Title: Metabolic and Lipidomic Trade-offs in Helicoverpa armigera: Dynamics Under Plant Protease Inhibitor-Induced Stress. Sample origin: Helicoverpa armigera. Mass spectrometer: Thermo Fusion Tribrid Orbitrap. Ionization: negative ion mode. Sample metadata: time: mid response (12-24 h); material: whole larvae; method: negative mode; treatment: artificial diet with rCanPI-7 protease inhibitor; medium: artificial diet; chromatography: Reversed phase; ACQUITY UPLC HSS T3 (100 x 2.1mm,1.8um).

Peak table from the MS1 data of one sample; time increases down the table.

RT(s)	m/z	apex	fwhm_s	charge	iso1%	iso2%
437	537.2790	2.3e4	23	1	29	33
437	463.3433	1.7e4	18	-	-	-
437	955.2319	1.5e4	23	1	55	-
437	471.2551	1.5e4	9	-	-	-
437	479.2988	1.5e4	18	-	-	-
437	673.2539	1.4e4	25	-	-	-
437	1023.2199	1.2e4	12	-	-	-
437	481.2842	1.0e4	12	-	-	-
437	440.2235	1.0e4	14	-	-	-
438	675.4957	2.8e4	20	1	45	-
438	837.6286	2.0e4	11	1	71	-
438	752.4875	1.6e4	18	1	44	-
438	723.5953	1.3e4	9	-	-	-
438	525.3354	1.3e4	18	-	-	-
438	456.2187	1.0e4	21	-	-	-
440	1056.6578	8.5e4	12	1	54	20
440	457.2265	6.6e4	11	1	23	-
440	840.5404	2.4e4	21	-	-	-
440	452.0568	1.2e4	14	-	-	-
442	1124.6452	2.1e4	14	1	56	-
442	675.3542	1.1e4	7	-	-	-
442	1192.6324	9.8e3	18	-	-	-
444	559.3075	6.3e4	18	1	35	-
444	341.2696	1.9e4	27	-	-	-
444	746.4986	1.6e4	34	-	-	-
446	695.2826	2.6e4	16	1	40	-
446	253.1446	1.2e4	400	-	-	-
446	831.2577	1.0e4	12	-	-	-
447	627.2950	3.7e4	14	1	30	-
447	825.1080	3.1e4	14	1	46	-
447	705.5430	1.2e4	18	1	59	-
449	905.4738	1.8e4	14	1	52	-
449	511.8846	1.0e4	27	-	-	-
449	876.5610	9.6e3	20	-	-	-
451	769.4991	3.4e4	14	1	62	-
451	511.3192	1.3e4	23	1	32	-
451	973.4603	1.1e4	12	-	-	-
453	929.5790	4.6e4	14	1	80	-
453	837.4860	2.4e4	12	1	48	-
453	834.5509	1.7e4	36	1	53	-
453	637.4324	1.0e4	11	-	-	-
453	638.8244	9.7e3	25	-	-	-
455	772.5150	4.5e4	61	1	38	-
455	792.8601	3.1e4	18	-	-	-
455	718.8557	2.2e4	20	-	-	-
455	860.8474	1.5e4	20	-	-	-
456	481.3358	5.4e4	11	1	33	-
456	697.5385	3.0e4	11	1	40	-
456	782.8315	2.4e4	20	-	-	-
456	1020.6602	2.3e4	16	1	52	-
456	568.8404	2.1e4	21	-	-	-
456	537.9005	2.1e4	21	-	-	-
456	636.8277	1.9e4	20	-	-	-
456	465.3135	1.4e4	27	-	-	-
456	640.8398	1.2e4	23	-	-	-
456	850.8189	1.1e4	14	-	-	-
458	931.5941	5.8e4	11	1	53	21
458	967.5711	3.3e4	11	1	54	-
458	949.5682	1.6e4	11	-	-	-
458	897.4902	1.4e4	66	-	-	-
458	786.8433	1.2e4	20	-	-	-
458	313.2749	1.1e4	23	-	-	-
460	977.5995	8.3e4	9	1	70	20
460	723.5537	5.6e4	12	1	49	-
460	775.5335	1.7e4	32	-	-	-
460	651.4959	1.3e4	27	-	-	-
460	571.4371	1.2e4	48	-	-	-
460	451.3430	9.6e3	32	-	-	-
462	567.4628	1.5e4	14	-	-	-
462	560.3331	1.4e4	12	-	-	-
462	699.4701	1.1e4	14	1	52	-
463	493.3133	5.7e4	11	1	49	-
463	737.5215	4.7e4	20	1	40	-
463	827.2571	2.0e4	28	1	38	-
463	645.2849	1.6e4	27	1	35	-
463	825.2415	1.5e4	32	-	-	-
463	493.3041	1.1e4	28	-	-	-
463	893.2292	1.1e4	37	-	-	-
463	369.1740	9.5e3	20	-	-	-
465	833.2737	1.0e5	34	-	-	-
465	551.2947	9.4e4	28	1	38	41
465	1009.6614	8.3e4	11	1	72	24
465	901.2610	7.5e4	36	1	43	-
465	862.5824	7.4e4	34	1	56	-
465	987.6792	7.3e4	11	1	56	23
465	553.3208	5.5e4	23	1	35	-
465	1077.6484	4.2e4	11	1	59	21
465	595.2929	3.4e4	20	1	37	-
465	1145.6361	3.1e4	11	1	63	35
465	494.3168	2.3e4	25	-	-	-
465	577.2974	2.3e4	28	-	-	-
465	691.2819	2.2e4	27	1	38	-
465	759.2692	2.0e4	30	1	38	-
465	623.2946	1.8e4	23	-	-	-
465	781.2603	1.7e4	30	-	-	-
465	895.2444	1.7e4	28	-	-	-
465	714.2902	1.2e4	25	-	-	-
465	963.2316	1.1e4	36	-	-	-
465	663.2805	1.0e4	14	-	-	-
467	619.2823	5.9e4	30	1	37	39
